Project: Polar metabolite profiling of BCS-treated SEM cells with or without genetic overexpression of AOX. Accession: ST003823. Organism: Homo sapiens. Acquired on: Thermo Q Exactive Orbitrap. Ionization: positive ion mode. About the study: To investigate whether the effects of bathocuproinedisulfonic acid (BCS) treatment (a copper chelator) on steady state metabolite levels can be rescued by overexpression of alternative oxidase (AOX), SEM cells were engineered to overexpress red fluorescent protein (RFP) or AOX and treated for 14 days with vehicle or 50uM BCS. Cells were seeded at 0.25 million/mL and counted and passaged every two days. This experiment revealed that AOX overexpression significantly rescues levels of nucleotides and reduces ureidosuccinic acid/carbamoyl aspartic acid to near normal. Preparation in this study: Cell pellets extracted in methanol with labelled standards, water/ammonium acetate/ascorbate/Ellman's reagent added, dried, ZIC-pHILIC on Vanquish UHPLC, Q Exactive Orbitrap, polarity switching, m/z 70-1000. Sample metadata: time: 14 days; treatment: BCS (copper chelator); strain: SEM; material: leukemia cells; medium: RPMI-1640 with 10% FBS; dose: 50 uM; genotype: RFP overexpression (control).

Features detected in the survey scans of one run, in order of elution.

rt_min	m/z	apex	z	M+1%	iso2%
5.27	151.008	4.4e4	-	-	-
5.27	165.091	4.0e4	-	-	-
5.27	179.081	3.8e4	-	-	-
5.30	199.096	4.2e4	-	-	-
5.30	171.101	3.7e4	-	-	-
5.32	173.092	4.1e5	-	-	-
5.32	123.080	1.3e5	-	-	-
5.35	414.228	1.7e5	-	-	-
5.35	107.070	4.6e4	-	-	-
5.35	241.059	4.3e4	-	-	-
5.37	219.056	3.9e4	-	-	-
5.40	392.982	9.8e4	-	-	-
5.40	414.155	4.3e4	-	-	-
5.40	310.110	4.1e4	-	-	-
5.40	356.278	3.7e4	-	-	-
5.42	346.978	1.5e5	-	-	-
5.42	610.978	6.9e4	-	-	-
5.42	354.012	4.6e4	-	-	-
5.42	247.226	4.0e4	-	-	-
5.44	413.966	4.5e5	-	-	-
5.44	459.973	5.6e4	-	-	-
5.44	113.059	5.3e4	-	-	-
5.44	124.021	4.4e4	-	-	-
5.47	89.996	5.0e5	-	-	-
5.47	89.995	1.8e5	-	-	-
5.47	90.108	1.5e5	-	-	-
5.47	414.983	1.4e5	-	-	-
5.47	414.065	1.1e5	-	-	-
5.47	144.102	8.7e4	-	-	-
5.47	415.043	7.9e4	-	-	-
5.47	212.100	4.4e4	-	-	-
5.47	680.471	4.4e4	-	-	-
5.47	179.063	3.9e4	-	-	-
5.52	760.951	6.6e4	-	-	-
5.52	103.750	6.0e4	-	-	-
5.52	395.992	5.0e4	-	-	-
5.52	177.054	4.3e4	-	-	-
5.52	354.986	4.0e4	-	-	-
5.52	294.115	3.7e4	-	-	-
5.54	396.977	2.7e5	-	-	-
